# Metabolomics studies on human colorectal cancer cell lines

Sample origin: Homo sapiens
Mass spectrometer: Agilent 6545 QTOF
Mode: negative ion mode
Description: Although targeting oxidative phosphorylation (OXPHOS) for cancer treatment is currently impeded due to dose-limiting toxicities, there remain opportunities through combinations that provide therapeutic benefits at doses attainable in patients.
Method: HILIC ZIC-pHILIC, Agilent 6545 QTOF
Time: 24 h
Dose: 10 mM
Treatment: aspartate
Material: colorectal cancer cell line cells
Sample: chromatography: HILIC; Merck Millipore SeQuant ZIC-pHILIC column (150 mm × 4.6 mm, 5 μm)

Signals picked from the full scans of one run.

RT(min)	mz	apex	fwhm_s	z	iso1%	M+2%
6.03	394.998	3.6e3	34	-	-	-
6.03	793.571	2.3e3	5	-	-	-
6.05	302.927	1.9e3	20	-	-	-
6.06	252.034	8.6e3	72	-	-	-
6.06	354.074	2.1e3	17	-	-	-
6.06	95.981	2.0e3	44	-	-	-
6.07	644.987	2.2e3	12	-	-	-
6.08	191.017	2.0e3	6	-	-	-
6.09	434.123	2.7e3	7	-	-	-
6.10	419.079	2.4e3	62	-	-	-
6.10	331.001	2.3e3	10	-	-	-
6.10	774.543	2.0e3	66	-	-	-
6.11	444.995	3.5e3	9	-	-	-
6.13	373.103	1.9e3	3	-	-	-
6.14	342.025	2.2e3	16	-	-	-
6.16	544.991	3.3e3	5	-	-	-
6.16	594.989	2.4e3	5	-	-	-
6.16	779.562	2.2e3	60	-	-	-
6.17	818.581	2.8e3	4	-	-	-
6.17	344.041	2.7e3	76	-	-	-
6.17	764.515	2.0e3	6	-	-	-
6.19	416.112	4.6e3	8	-	-	-
6.20	380.998	2.1e3	11	-	-	-
6.22	373.082	3.2e3	6	-	-	-
6.24	744.581	2.7e3	3	-	-	-
6.25	120.053	5.4e3	7	-	-	-
6.27	247.457	4.4e3	14	-	-	-
6.27	373.104	2.1e3	6	-	-	-
6.28	471.966	3.7e3	22	-	-	-
6.29	297.171	2.7e3	22	-	-	-
6.31	418.099	5.2e3	5	-	-	-
6.31	818.586	3.3e3	6	-	-	-
6.32	60.993	4.4e3	99	-	-	-
6.33	436.087	5.5e3	97	-	-	-
6.34	250.977	3.4e3	56	-	-	-
6.34	594.990	2.5e3	7	-	-	-
6.34	716.552	2.5e3	4	-	-	-
6.34	295.003	2.5e3	20	-	-	-
6.35	258.941	2.4e3	71	-	-	-
6.36	444.995	3.6e3	8	-	-	-
6.38	744.579	2.6e3	3	-	-	-
6.40	793.570	2.0e3	7	-	-	-
6.41	394.998	4.6e3	12	-	-	-
6.41	494.994	3.9e3	4	-	-	-
6.41	794.582	2.0e3	10	-	-	-
6.43	250.978	3.6e3	7	-	-	-
6.44	372.098	3.1e3	84	-	-	-
6.45	726.543	2.5e3	89	-	-	-
6.46	120.053	5.7e3	15	-	-	-
6.46	436.109	3.0e3	9	-	-	-
6.46	240.155	2.0e3	6	-	-	-
6.47	354.073	2.3e3	24	-	-	-
6.49	242.961	2.1e3	43	-	-	-
6.50	251.030	2.8e3	73	-	-	-
6.51	247.453	4.7e3	8	-	-	-
6.51	108.996	2.0e3	6	-	-	-
6.53	98.956	2.5e3	121	-	-	-
6.53	764.549	2.2e3	14	-	-	-
6.53	749.531	2.0e3	70	-	-	-
6.54	255.252	4.4e3	43	-	-	-
6.54	199.007	2.1e3	13	-	-	-
6.55	255.106	2.1e3	20	-	-	-
6.58	347.103	3.0e3	44	-	-	-
6.59	716.552	3.4e3	26	-	-	-
6.59	764.555	2.8e3	22	-	-	-
6.59	331.001	2.6e3	18	-	-	-
6.59	742.569	2.5e3	10	-	-	-
6.60	744.583	2.6e3	7	-	-	-
6.61	115.920	4.0e3	34	-	-	-
6.62	250.994	2.1e3	11	-	-	-
6.63	394.998	4.8e3	5	-	-	-
6.64	416.111	5.4e3	9	-	-	-
6.67	373.085	4.1e3	30	-	-	-
6.68	471.966	4.6e3	7	-	-	-
6.68	181.006	4.4e3	84	-	-	-
6.69	284.267	3.5e3	53	-	-	-
6.69	111.013	2.2e3	10	-	-	-
6.69	354.073	2.2e3	3	-	-	-
6.69	312.193	2.2e3	16	-	-	-
6.70	255.087	4.4e3	66	-	-	-
6.70	199.006	2.9e3	37	-	-	-
6.70	108.033	2.1e3	18	-	-	-
6.71	434.122	3.8e3	16	-	-	-
6.71	744.981	2.3e3	3	-	-	-
6.72	391.093	2.9e3	56	-	-	-
6.73	434.099	7.4e3	82	-	-	-
6.73	108.997	2.3e3	15	-	-	-
6.77	180.989	8.6e3	60	-	-	-
6.78	380.999	2.2e3	19	-	-	-
6.79	283.283	6.3e3	71	-	-	-
6.79	262.988	2.5e3	136	-	-	-
6.79	760.513	2.1e3	78	-	-	-
6.79	223.188	2.0e3	20	-	-	-
6.80	352.098	8.5e3	9	-	-	-
6.80	364.893	2.3e3	34	-	-	-
6.81	255.252	5.0e3	37	-	-	-
6.81	606.850	2.6e3	72	-	-	-
6.81	256.236	2.5e3	62	-	-	-
6.82	250.976	3.4e3	28	-	-	-
6.82	295.002	2.9e3	153	-	-	-
6.82	262.143	1.9e3	7	-	-	-
6.84	599.156	3.5e3	83	-	-	-
6.84	189.031	3.4e3	135	-	-	-
6.84	141.924	3.4e3	87	-	-	-
6.86	339.221	4.4e3	70	-	-	-
6.87	244.985	9.0e3	82	-	-	-
6.87	130.993	7.8e3	44	-	-	-
6.87	135.985	6.2e3	43	-	-	-
6.87	603.960	6.1e3	900	-	-	-
6.87	247.458	5.1e3	11	-	-	-
6.87	131.007	4.2e3	57	-	-	-
6.87	293.196	4.0e3	66	-	-	-
6.88	245.004	4.6e3	53	-	-	-
6.88	108.020	3.3e3	39	-	-	-
6.88	100.961	2.0e3	11	-	-	-
6.89	544.992	4.0e3	9	-	-	-
6.89	132.923	3.3e3	63	-	-	-
6.89	118.016	2.3e3	49	-	-	-
6.89	115.090	2.2e3	22	-	-	-
6.89	294.179	2.1e3	35	-	-	-
6.89	357.931	1.9e3	37	-	-	-
6.90	240.160	2.7e3	14	-	-	-
6.90	599.183	2.0e3	5	-	-	-
6.91	1171.979	2.8e3	67	-	-	-
6.91	154.087	2.2e3	14	-	-	-
6.93	373.083	4.0e3	35	-	-	-
6.93	373.103	2.3e3	6	-	-	-
6.93	381.000	2.3e3	8	-	-	-
6.94	90.010	8.3e3	133	-	-	-
6.94	480.969	2.2e3	139	-	-	-
6.94	267.179	2.0e3	10	-	-	-
6.95	419.079	2.6e3	29	-	-	-
6.95	764.544	1.9e3	5	-	-	-
6.96	111.000	3.8e3	66	-	-	-
6.96	111.014	2.1e3	16	-	-	-
6.96	617.166	1.9e3	41	-	-	-
6.97	764.554	2.2e3	11	-	-	-
6.98	436.108	2.8e3	11	-	-	-
6.98	994.935	2.5e3	80	-	-	-
6.99	312.172	3.8e3	59	-	-	-
6.99	149.995	2.1e3	74	-	-	-
7.00	90.021	4.9e3	75	-	-	-
7.00	1044.932	2.2e3	111	-	-	-
7.02	418.099	5.9e3	16	-	-	-
7.02	281.002	4.8e3	91	-	-	-
7.02	434.123	3.4e3	11	-	-	-
7.02	250.980	2.8e3	8	-	-	-
7.02	998.015	2.4e3	70	-	-	-
7.02	716.551	2.0e3	4	-	-	-
7.03	944.939	2.8e3	118	-	-	-
7.04	96.009	3.2e3	14	-	-	-
7.04	112.999	2.9e3	27	-	-	-
7.05	120.053	5.6e3	22	-	-	-
7.05	604.849	2.7e3	81	-	-	-
7.06	194.988	9.3e3	47	-	-	-
7.06	233.039	2.9e3	111	-	-	-
7.06	379.931	2.2e3	120	-	-	-
7.06	250.995	1.9e3	9	-	-	-
7.07	339.199	8.3e3	74	-	-	-
7.07	444.995	5.0e3	18	-	-	-
7.07	312.192	2.0e3	6	-	-	-
7.08	325.204	7.7e3	67	-	-	-
7.08	471.966	6.7e3	14	-	-	-
7.08	330.980	6.6e3	95	-	-	-
7.08	163.988	4.5e3	22	-	-	-
7.08	389.077	3.4e3	80	-	-	-
7.08	242.981	2.1e3	9	-	-	-
7.09	195.005	4.7e3	52	-	-	-
7.09	594.989	3.3e3	28	-	-	-
7.09	265.148	3.2e3	74	-	-	-
7.09	139.999	2.2e3	24	-	-	-
7.11	416.111	5.5e3	26	-	-	-
7.11	380.999	2.2e3	39	-	-	-
7.12	544.966	9.1e3	93	-	-	-
7.12	352.097	8.9e3	9	-	-	-
7.12	311.188	8.1e3	77	-	-	-
7.12	258.921	7.0e3	20	-	-	-
7.12	297.153	6.8e3	67	-	-	-
7.12	544.991	4.5e3	12	-	-	-
7.12	144.992	3.3e3	24	-	-	-
7.12	220.936	2.9e3	70	-	-	-
7.13	394.998	5.7e3	43	-	-	-
7.13	344.999	4.8e3	118	-	-	-
7.13	165.000	4.4e3	23	-	-	-
7.14	164.984	7.8e3	28	-	-	-
7.14	987.011	7.2e3	66	1	26	-
7.14	294.982	6.4e3	76	-	-	-
7.14	112.986	5.4e3	22	-	-	-
7.14	114.936	4.3e3	13	-	-	-
7.14	302.928	3.2e3	26	-	-	-
7.14	373.104	2.9e3	18	-	-	-
7.14	197.958	2.8e3	22	-	-	-
7.14	478.292	2.5e3	5	-	-	-
7.14	241.964	2.4e3	6	-	-	-
7.14	380.905	2.3e3	66	-	-	-
7.14	138.987	2.3e3	7	-	-	-
7.14	346.934	2.1e3	23	-	-	-
7.15	198.970	5.4e3	10	-	-	-
7.15	258.940	3.9e3	13	-	-	-
7.15	242.961	3.2e3	37	-	-	-
